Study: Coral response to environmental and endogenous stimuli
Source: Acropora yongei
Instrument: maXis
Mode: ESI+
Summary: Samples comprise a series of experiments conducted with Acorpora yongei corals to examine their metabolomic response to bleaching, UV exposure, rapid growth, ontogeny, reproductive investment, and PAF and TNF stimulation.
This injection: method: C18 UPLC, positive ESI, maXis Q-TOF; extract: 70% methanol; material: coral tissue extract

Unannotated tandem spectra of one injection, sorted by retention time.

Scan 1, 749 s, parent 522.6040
103.015 52
181.949 60
200.950 54
213.141 60
276.929 42
313.112 48
321.103 63
367.922 54
386.176 44
457.359 52
490.299 69
507.429 49
520.517 46
520.575 100

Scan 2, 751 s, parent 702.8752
158.964 15
226.953 100
294.941 23
362.927 27
430.912 14
566.882 4

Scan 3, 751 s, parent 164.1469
93.067 9
106.905 8
107.072 8
117.066 10
118.074 10
121.089 12
122.095 11
134.099 57
135.105 100
136.111 28
146.101 9
148.113 32
149.120 18
164.146 25

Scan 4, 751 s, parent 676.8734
158.962 21
200.952 17
226.955 21
265.957 33
270.979 20
294.938 21
336.930 100
360.187 20
362.939 21
404.916 90
469.923 19
472.903 33
473.914 18
474.938 18

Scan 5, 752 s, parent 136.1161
91.058 6
104.052 8
106.067 12
117.056 5
120.082 44
121.090 100
122.094 14
132.077 6
134.099 13
136.114 17

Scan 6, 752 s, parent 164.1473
105.056 10
106.072 14
120.081 33
121.088 24
132.088 14
134.099 100
135.105 99
136.110 33
145.095 10
147.089 12
147.113 10
148.113 22
149.121 19
164.145 22

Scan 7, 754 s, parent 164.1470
106.064 21
107.085 8
108.078 7
117.058 8
120.084 24
121.093 18
122.093 7
133.088 7
134.097 69
135.106 100
136.109 14
148.116 34
149.121 37
164.146 16

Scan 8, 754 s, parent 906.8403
135.007 8
158.964 20
226.953 100
294.006 8
362.930 46
363.931 8
430.913 82
498.899 66
566.891 24
567.885 9
568.898 9
569.375 8
634.871 12
662.812 8

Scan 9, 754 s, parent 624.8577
158.969 34
216.925 33
222.151 20
226.955 100
227.957 17
270.980 18
311.296 17
336.929 29
340.415 18
352.896 28
434.884 25
498.877 17
558.350 20
583.143 19

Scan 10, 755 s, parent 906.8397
158.968 13
226.953 100
270.978 11
294.941 13
311.182 11
362.928 67
363.936 10
430.916 85
431.917 11
440.861 12
498.902 58
566.890 40
634.866 12
702.850 22

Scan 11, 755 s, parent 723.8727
158.967 30
226.952 100
311.931 17
362.918 20
430.921 28
447.905 16
448.927 17
462.896 16
481.041 20
498.893 16
608.878 26
634.876 24
685.437 49
687.466 17

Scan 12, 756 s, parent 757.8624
129.986 23
226.955 46
338.966 23
351.930 25
352.894 92
362.929 33
404.936 26
406.937 25
420.892 100
430.908 28
488.864 32
555.921 23
556.865 28
620.516 34

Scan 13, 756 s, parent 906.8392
226.953 62
294.938 19
362.927 97
430.916 100
431.909 13
441.299 11
446.982 10
498.901 52
499.903 19
500.905 9
565.334 12
566.887 69
636.872 9
758.801 14

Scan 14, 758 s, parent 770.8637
158.963 9
184.086 4
200.943 4
226.953 100
294.939 22
362.926 57
363.934 5
430.913 37
431.923 8
432.907 4
433.921 4
437.191 5
441.726 4
498.903 7

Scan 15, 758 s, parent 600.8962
158.968 29
200.957 35
216.935 18
226.953 100
227.958 21
242.937 19
294.939 41
362.925 34
404.916 22
416.279 22
430.915 22
435.183 19
465.219 21
598.870 33

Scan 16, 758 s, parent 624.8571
135.005 19
158.963 76
200.956 19
216.926 53
226.951 100
227.952 19
235.134 18
264.167 19
270.972 17
278.890 17
287.193 16
339.160 17
352.902 17
359.243 16

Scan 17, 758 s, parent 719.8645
158.967 57
200.950 19
226.954 100
239.962 23
277.102 20
310.925 29
311.006 33
336.930 25
353.103 20
378.913 28
430.911 19
446.896 22
519.265 20
558.062 23

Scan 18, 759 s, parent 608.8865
135.005 16
192.992 9
200.955 100
202.960 8
221.991 8
226.951 26
242.927 13
268.966 15
269.996 8
270.978 20
336.924 16
379.929 9
465.323 8
599.729 9

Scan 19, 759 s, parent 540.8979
129.985 20
132.961 15
132.989 17
134.026 16
158.964 26
197.978 15
198.951 13
200.955 100
201.954 15
227.954 14
243.940 15
336.931 14
357.157 15
425.146 13

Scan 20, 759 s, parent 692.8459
90.973 14
135.005 16
158.963 25
200.952 23
216.924 40
226.952 100
243.947 15
336.927 30
354.890 24
362.930 22
385.275 30
411.196 15
425.154 17
472.902 22

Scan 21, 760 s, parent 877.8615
158.966 22
226.951 100
270.976 31
294.959 25
336.934 26
362.926 26
401.930 28
404.918 24
430.907 43
469.920 32
472.906 40
540.891 32
608.865 28
784.292 22

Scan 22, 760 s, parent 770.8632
72.961 7
158.966 24
226.953 100
253.145 6
294.942 26
352.041 6
362.927 77
364.933 7
399.213 8
430.781 7
430.917 29
432.174 7
432.915 8
498.895 9

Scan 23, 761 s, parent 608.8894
135.004 46
158.964 39
174.963 19
200.954 100
200.983 17
201.960 23
226.950 54
265.961 23
268.939 16
270.980 24
285.103 16
336.929 18
362.930 17
407.157 15

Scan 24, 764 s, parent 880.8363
217.114 24
226.954 100
242.925 23
294.933 33
362.933 34
401.942 23
430.912 25
491.922 21
495.101 20
540.898 26
608.879 56
610.918 42
673.876 26
676.862 34

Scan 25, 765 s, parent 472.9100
129.986 17
135.000 29
158.968 36
159.970 20
172.116 17
185.109 17
200.953 100
227.955 16
250.102 16
268.944 16
270.974 21
312.887 17
336.925 20
406.038 16

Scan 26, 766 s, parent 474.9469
123.047 19
135.004 39
150.126 19
158.967 16
194.089 16
200.955 100
226.954 41
270.980 38
296.999 16
344.170 18
366.911 19
371.159 16
438.283 15
473.310 21

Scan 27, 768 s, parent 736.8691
158.966 45
200.952 30
226.951 100
362.931 26
364.938 21
393.899 20
394.896 18
410.160 18
430.916 18
435.920 17
464.109 20
498.911 31
654.212 18
733.532 28

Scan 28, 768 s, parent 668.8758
226.952 100
336.938 22
362.930 46
364.930 19
379.910 16
395.901 15
397.233 15
427.357 17
430.915 33
465.946 17
498.901 23
502.917 20
515.920 15
598.833 15

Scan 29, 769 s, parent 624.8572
90.977 14
200.951 20
216.921 36
218.918 20
226.951 100
243.946 14
270.979 16
282.959 15
298.919 19
308.865 15
336.927 29
355.121 15
362.930 23
512.827 14

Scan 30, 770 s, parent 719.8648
158.963 15
225.094 16
226.953 100
242.926 21
243.940 33
294.942 18
311.928 16
318.249 14
329.238 15
362.923 24
379.928 16
397.287 15
422.838 14
462.338 14

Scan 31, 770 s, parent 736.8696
158.962 14
226.951 100
242.930 14
270.983 16
278.972 15
294.932 14
362.925 46
404.904 16
430.912 81
498.896 16
566.880 15
692.837 16
702.863 16
703.876 15

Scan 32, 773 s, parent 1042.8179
158.963 17
216.923 17
226.955 100
362.927 36
430.912 41
498.898 37
498.965 24
568.885 16
634.876 48
635.881 26
641.148 16
702.863 37
770.854 26
788.582 15

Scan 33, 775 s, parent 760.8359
158.966 41
200.954 24
216.923 35
218.923 19
226.952 100
268.940 21
283.915 22
295.954 18
336.930 18
352.892 38
362.926 23
404.915 25
422.889 27
566.883 18

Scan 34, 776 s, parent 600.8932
158.967 24
226.951 100
260.946 11
267.129 10
294.932 10
326.904 10
362.932 27
363.927 10
430.916 19
431.919 11
432.945 11
437.195 10
498.889 11
566.899 10

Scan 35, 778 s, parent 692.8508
106.965 13
132.020 16
158.966 23
200.956 13
216.924 44
218.924 13
226.952 100
228.961 17
270.977 11
294.942 20
336.931 25
411.200 13
420.891 12
479.210 15

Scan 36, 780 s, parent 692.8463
158.966 21
200.951 18
216.921 16
226.954 100
243.950 12
284.913 12
336.928 15
352.899 24
353.921 16
354.894 19
362.930 26
404.912 16
425.901 15
626.370 12

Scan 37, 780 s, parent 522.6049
158.964 11
163.084 5
200.949 6
226.951 9
230.924 4
270.316 7
271.985 5
272.924 5
366.901 5
368.912 6
419.095 4
501.816 4
516.151 4
522.598 100

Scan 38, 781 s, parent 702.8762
226.952 100
294.941 14
362.927 31
430.915 9
498.909 5

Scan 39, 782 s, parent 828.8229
86.039 20
158.966 44
184.071 18
216.926 30
226.953 100
270.980 18
336.921 19
352.896 35
354.904 29
420.890 34
422.878 24
430.909 25
540.896 27
608.882 24

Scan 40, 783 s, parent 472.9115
129.994 17
132.991 16
135.004 100
175.036 16
198.970 20
200.953 84
218.917 16
226.951 41
242.942 18
251.115 17
270.981 31
311.156 21
330.893 19
341.353 18

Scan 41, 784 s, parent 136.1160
91.053 9
105.072 5
106.066 36
107.072 15
107.089 5
108.083 10
119.073 11
120.082 68
121.090 100
122.094 8
125.078 5
132.086 5
134.099 20
136.113 42

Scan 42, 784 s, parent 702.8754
158.965 12
226.953 100
227.958 5
294.940 11
362.928 27
430.920 10

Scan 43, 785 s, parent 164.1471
107.089 8
116.065 9
117.073 15
120.081 16
121.091 10
132.085 8
134.098 52
135.106 100
136.108 19
136.977 7
146.100 9
148.116 18
149.119 33
164.146 20

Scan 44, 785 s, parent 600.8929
158.966 30
202.960 7
226.953 100
227.958 7
294.939 20
317.863 5
336.934 9
352.901 7
362.927 31
394.887 7
430.919 29
434.892 8
458.850 5
566.892 23

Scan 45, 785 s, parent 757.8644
135.058 17
158.966 78
226.954 100
272.983 17
336.933 41
362.928 66
404.915 20
416.259 19
420.885 36
454.211 17
472.901 17
488.871 20
540.879 18
624.846 20

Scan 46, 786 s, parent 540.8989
90.977 5
135.005 11
158.965 14
174.964 5
200.955 100
209.079 5
226.954 7
242.945 5
269.938 4
539.272 4

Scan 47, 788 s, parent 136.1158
91.055 9
103.050 5
106.066 38
107.074 6
108.081 9
120.081 59
121.090 100
122.095 8
128.962 5
134.099 7
136.114 29

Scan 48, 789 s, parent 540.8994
106.955 5
141.079 5
158.966 15
158.985 6
162.941 5
190.932 4
200.954 100
226.954 17
260.894 5
310.928 7
378.924 5
398.843 5
472.921 4
504.746 7

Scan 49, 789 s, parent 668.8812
158.964 24
200.955 11
226.951 100
227.955 13
228.959 11
294.941 17
295.936 7
362.930 26
379.947 7
430.915 33
431.922 17
437.211 8
498.901 20
566.880 12

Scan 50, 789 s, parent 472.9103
135.007 23
141.166 26
146.987 28
158.965 72
162.946 33
174.957 36
200.953 100
200.978 34
226.961 26
240.891 27
294.948 25
312.879 24
350.869 23
398.847 23

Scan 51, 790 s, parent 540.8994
135.006 11
158.966 17
174.952 7
200.954 100
226.953 14
237.141 6
270.978 6
298.930 7
310.928 11
329.875 6
330.873 9
360.888 6
425.228 6
500.776 6

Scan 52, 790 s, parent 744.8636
158.966 30
184.074 14
200.954 100
226.953 56
227.961 10
336.928 84
360.880 11
362.926 22
404.917 80
430.916 18
446.897 10
472.908 19
554.823 11
632.851 10

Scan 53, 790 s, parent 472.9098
135.006 28
158.965 22
165.052 12
174.951 21
183.208 15
185.090 12
200.954 100
200.994 12
226.953 18
262.869 12
268.123 12
270.981 11
292.894 11
334.888 16

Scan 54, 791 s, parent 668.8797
158.967 34
197.981 12
200.952 19
226.954 100
294.944 19
330.915 19
362.926 54
398.893 23
430.915 44
498.891 15
515.882 13
566.885 30
634.884 15
638.858 13

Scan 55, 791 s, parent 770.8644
158.966 18
184.075 27
186.078 7
226.953 100
294.942 8
358.878 4
362.927 53
363.924 6
409.868 5
424.898 5
430.912 26
498.907 6
566.878 9
696.879 5

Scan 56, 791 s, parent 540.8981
158.965 14
174.960 6
194.932 5
200.953 100
201.956 5
220.936 5
226.952 20
242.937 7
268.878 5
310.927 5
317.118 5
389.122 5
468.870 5
476.763 5

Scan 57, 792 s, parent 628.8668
158.965 20
213.013 9
220.934 21
226.951 36
227.957 9
288.923 100
290.931 12
326.881 11
356.907 11
376.857 15
382.901 9
424.890 10
444.856 10
502.835 11

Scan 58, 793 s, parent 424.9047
90.976 15
143.000 17
158.968 15
164.147 15
170.932 18
186.982 16
214.921 27
220.935 100
230.893 19
232.939 17
258.102 16
341.189 17
341.214 19
423.202 18

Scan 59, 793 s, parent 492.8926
194.940 21
220.934 100
224.920 19
226.953 22
266.884 26
271.901 21
288.923 67
308.865 20
310.925 19
350.889 29
357.916 19
410.839 20
432.828 20
458.827 18

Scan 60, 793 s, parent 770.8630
158.963 53
174.939 17
184.075 71
226.950 100
227.947 15
288.920 23
294.936 23
330.923 16
362.919 28
385.174 19
413.279 19
430.916 44
460.867 17
634.307 18

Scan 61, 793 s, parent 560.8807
158.967 13
220.935 67
221.931 13
226.953 26
288.922 100
289.933 20
309.019 13
326.902 13
334.862 12
351.910 13
354.877 12
369.909 12
417.868 12
559.303 14

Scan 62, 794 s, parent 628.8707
158.965 10
220.935 10
226.953 26
240.877 10
272.854 10
282.900 12
288.924 100
311.079 12
367.105 12
376.892 11
448.828 13
466.849 10
501.764 12
523.144 11

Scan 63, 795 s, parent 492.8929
90.988 17
158.966 29
206.934 17
214.916 26
220.934 100
226.944 20
240.952 17
288.920 53
318.789 23
325.809 18
336.885 18
386.363 16
405.087 20
422.829 17

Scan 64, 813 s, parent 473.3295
133.049 71
149.042 57
187.001 38
200.062 100
201.067 54
202.058 49
207.034 36
223.067 40
267.127 52
351.844 33
375.361 37
375.797 35
394.424 34
396.827 32

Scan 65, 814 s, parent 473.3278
99.980 21
200.062 37
201.062 23
207.072 30
223.064 27
267.116 32
268.122 26
270.121 23
349.905 21
354.387 21
368.323 21
373.389 25
374.844 24
473.322 100

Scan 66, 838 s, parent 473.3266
167.065 19
207.072 100
223.063 56
224.066 20
239.934 23
276.853 19
368.728 21
377.832 21
413.264 29
421.003 22
431.823 20
432.824 20
436.426 21
452.816 21

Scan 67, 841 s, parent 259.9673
144.006 18
184.947 19
198.915 29
200.928 86
201.927 19
202.900 19
218.936 66
219.937 25
222.943 19
234.942 34
236.948 100
237.949 21
248.945 20
254.962 25
